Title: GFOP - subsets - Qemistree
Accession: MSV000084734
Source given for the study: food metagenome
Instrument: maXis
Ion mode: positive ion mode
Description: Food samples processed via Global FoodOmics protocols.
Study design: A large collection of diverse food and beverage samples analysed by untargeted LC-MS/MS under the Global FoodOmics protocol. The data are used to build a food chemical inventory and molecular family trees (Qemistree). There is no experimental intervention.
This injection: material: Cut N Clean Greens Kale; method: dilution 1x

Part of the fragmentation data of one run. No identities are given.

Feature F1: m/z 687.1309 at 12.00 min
"m/e","intensity"
"148.9965","2"
"510.3225","2"
"510.8221","3"
"591.3622","3"
"621.4195","3"
"670.7553","3"
"670.7872","3"
"671.1143","4"
"684.4468","3"
"685.4354","44"
"687.1331","100"

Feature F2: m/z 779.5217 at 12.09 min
"m/e","intensity"
"183.0410","22"
"189.0061","10"
"203.0205","9"
"225.0425","26"
"227.0375","13"
"227.0539","13"
"243.0520","8"
"279.0886","25"
"281.0873","9"
"317.2465","58"
"318.2509","12"
"333.1338","8"
"335.1502","39"
"335.2578","7"
"336.1590","10"
"337.1448","11"
"337.2748","21"
"355.2648","10"
"373.2723","53"
"374.2765","15"
"391.2867","15"
"595.4709","100"
"596.4734","45"
"597.4743","8"
"653.5106","80"
"654.5139","35"
"655.5237","9"
"657.4644","14"

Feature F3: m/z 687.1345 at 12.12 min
"m/e","intensity"
"467.3113","4"
"505.4284","3"
"679.4564","3"
"685.4434","8"
"687.1353","100"

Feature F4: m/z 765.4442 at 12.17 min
"m/e","intensity"
"101.0708","6"
"183.0387","7"
"201.0522","4"
"261.2195","6"
"323.1962","13"
"335.2571","12"
"336.2616","4"
"465.2359","13"
"487.2162","11"
"595.4718","92"
"596.4732","41"
"597.4787","9"
"765.4416","100"

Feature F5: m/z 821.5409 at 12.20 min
"m/e","intensity"
"101.0707","100"
"148.9981","15"
"317.2458","4"
"595.4766","9"
"675.4955","21"
"676.5044","13"
"801.5070","33"
"802.5057","21"
"803.5100","6"
"819.5199","5"

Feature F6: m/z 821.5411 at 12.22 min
"m/e","intensity"
"98.0709","5"
"101.0712","100"
"102.0730","5"
"124.0876","4"
"148.9961","10"
"317.2440","5"
"595.4781","6"
"653.5176","5"
"675.4934","21"
"676.4988","13"
"693.5103","12"
"694.5114","4"
"801.5052","35"
"802.5124","18"
"819.5493","5"

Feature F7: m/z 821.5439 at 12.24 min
"m/e","intensity"
"101.0711","100"
"148.9952","7"
"317.2442","4"
"595.4787","4"
"596.4747","4"
"653.5217","4"
"675.4945","24"
"676.4993","12"
"693.5054","10"
"801.5031","36"
"802.5058","15"
"819.5145","9"

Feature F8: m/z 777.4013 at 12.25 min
"m/e","intensity"
"121.0995","8"
"169.0166","6"
"174.9886","11"
"183.0388","12"
"189.0057","20"
"199.0272","7"
"203.0204","14"
"225.0434","34"
"227.0381","13"
"243.0524","13"
"261.2233","8"
"265.0675","7"
"279.0876","25"
"280.0890","8"
"281.0868","10"
"317.2460","17"
"334.1423","6"
"335.1512","77"
"335.2599","13"
"336.1530","12"
"337.1475","40"
"337.2735","12"
"338.1504","6"
"373.2728","16"
"595.4708","100"
"596.4745","37"
"653.5156","17"
"654.5068","9"

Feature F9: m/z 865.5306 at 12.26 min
"m/e","intensity"
"533.2542","23"
"534.2576","12"
"592.2664","25"
"593.2739","77"
"594.2793","23"
"595.2773","8"
"861.4799","5"
"862.4832","12"
"863.4876","12"
"865.5262","100"

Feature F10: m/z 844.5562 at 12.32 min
"m/e","intensity"
"123.0914","12"
"124.0857","100"
"125.0849","27"
"126.0689","5"
"183.0428","5"
"335.2588","7"
"595.4719","50"
"596.4713","22"
"597.4791","4"
"615.4986","7"
"844.5456","10"

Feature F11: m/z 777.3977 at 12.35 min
"m/e","intensity"
"121.0996","7"
"167.0339","6"
"174.9820","6"
"185.0073","6"
"189.0058","30"
"203.0217","11"
"205.0177","8"
"225.0416","47"
"227.0373","19"
"229.0449","6"
"243.0503","30"
"245.0482","11"
"251.0545","7"
"279.0894","30"
"281.0956","11"
"317.2456","13"
"333.1336","6"
"335.1497","86"
"335.2603","10"
"336.1537","19"
"337.1459","33"
"339.1450","9"
"373.2753","14"
"595.4713","100"
"596.4734","30"
"597.4681","8"
"653.5137","12"
"654.5156","11"

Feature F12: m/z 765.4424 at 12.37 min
"m/e","intensity"
"101.0707","1"
"121.1025","1"
"135.1142","1"
"170.9784","6"
"183.0422","1"
"201.0513","1"
"261.2218","2"
"323.1951","16"
"324.1952","4"
"335.2570","5"
"336.2627","1"
"431.1893","2"
"465.2402","13"
"466.2357","2"
"487.2188","13"
"488.2230","4"
"505.2275","1"
"595.4730","24"
"596.4760","10"
"597.4783","2"
"763.4971","1"
"765.4434","100"

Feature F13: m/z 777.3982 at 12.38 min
"m/e","intensity"
"157.0165","10"
"174.9880","16"
"185.0147","9"
"189.0057","28"
"191.0032","11"
"197.0479","9"
"199.0233","9"
"203.0186","20"
"205.0534","9"
"223.0257","9"
"225.0414","62"
"226.0420","9"
"227.0374","28"
"229.0361","12"
"243.0528","27"
"261.2189","10"
"279.0894","38"
"317.2451","17"
"333.1379","8"
"335.1522","99"
"335.2583","10"
"336.1523","30"
"337.1485","32"
"338.1557","10"
"339.1459","8"
"595.4719","100"
"596.4692","21"
"653.5322","11"

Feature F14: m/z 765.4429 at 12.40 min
"m/e","intensity"
"101.0676","1"
"121.1013","1"
"170.9785","5"
"183.0405","2"
"211.0138","2"
"261.2265","1"
"323.1955","12"
"324.1968","4"
"335.2582","4"
"336.2598","1"
"465.2370","11"
"466.2389","3"
"487.2194","14"
"488.2243","2"
"595.4708","26"
"596.4784","8"
"597.4787","2"
"765.4438","100"

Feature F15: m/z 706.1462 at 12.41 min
"m/e","intensity"
"705.4608","12"
"705.7961","13"
"706.1483","100"
"706.2438","3"
"706.4026","5"
"706.4819","100"

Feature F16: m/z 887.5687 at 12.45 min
"m/e","intensity"
"165.1142","2"
"166.0978","2"
"166.1359","1"
"575.2617","2"
"594.2736","1"
"595.4642","1"
"827.5591","2"
"869.5602","1"
"870.5636","1"
"885.4935","1"
"887.5662","100"

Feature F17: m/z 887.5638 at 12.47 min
"m/e","intensity"
"166.0946","2"
"575.2569","2"
"576.2614","1"
"593.2806","1"
"607.2500","1"
"609.2656","1"
"717.4434","1"
"827.5443","1"
"887.5670","100"

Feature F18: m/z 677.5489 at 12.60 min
"m/e","intensity"
"123.1160","5"
"151.0744","5"
"165.0909","100"
"166.0952","10"
"203.1071","6"
"205.1199","16"
"427.3584","10"
"677.5510","5"

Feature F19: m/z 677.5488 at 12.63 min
"m/e","intensity"
"137.0952","6"
"149.0956","7"
"149.1310","4"
"163.1142","5"
"164.0791","4"
"165.0626","6"
"165.0909","100"
"166.0962","16"
"189.0885","7"
"191.1055","9"
"203.1059","14"
"205.1191","18"
"427.3564","13"
"428.3666","4"
"446.3798","6"

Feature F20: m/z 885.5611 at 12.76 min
"m/e","intensity"
"165.1094","6"
"166.0972","8"
"549.2486","5"
"575.2698","10"
"609.2676","10"
"610.2739","4"
"885.5504","100"

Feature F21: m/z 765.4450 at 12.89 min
"m/e","intensity"
"101.0710","1"
"151.0751","1"
"170.9788","5"
"183.0397","1"
"211.0082","1"
"261.2224","1"
"323.1951","16"
"324.1982","4"
"335.2560","1"
"431.1925","1"
"465.2383","12"
"466.2388","3"
"487.2171","16"
"488.2239","3"
"595.4722","7"
"596.4734","3"
"597.4802","1"
"763.4929","1"
"765.4434","100"

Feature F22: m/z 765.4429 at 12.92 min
"m/e","intensity"
"135.1177","1"
"170.9799","6"
"323.1955","17"
"324.2011","2"
"335.2600","2"
"336.2648","1"
"431.1874","1"
"465.2369","11"
"466.2431","3"
"487.2213","12"
"488.2219","3"
"595.4740","8"
"596.4807","3"
"597.4781","1"
"763.4961","1"
"765.4441","100"

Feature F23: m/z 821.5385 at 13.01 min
"m/e","intensity"
"101.0707","100"
"102.0751","13"
"149.0003","5"
"595.4681","7"
"675.4979","6"
"676.5002","5"
"801.4986","10"
"802.4935","6"

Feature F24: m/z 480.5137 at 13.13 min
"m/e","intensity"
"256.2639","13"
"480.5127","100"

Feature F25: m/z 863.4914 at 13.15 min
"m/e","intensity"
"583.2526","17"
"584.2577","4"
"605.2344","6"
"607.2523","4"
"637.4807","5"
"639.4934","5"
"861.4758","100"
"863.4902","100"
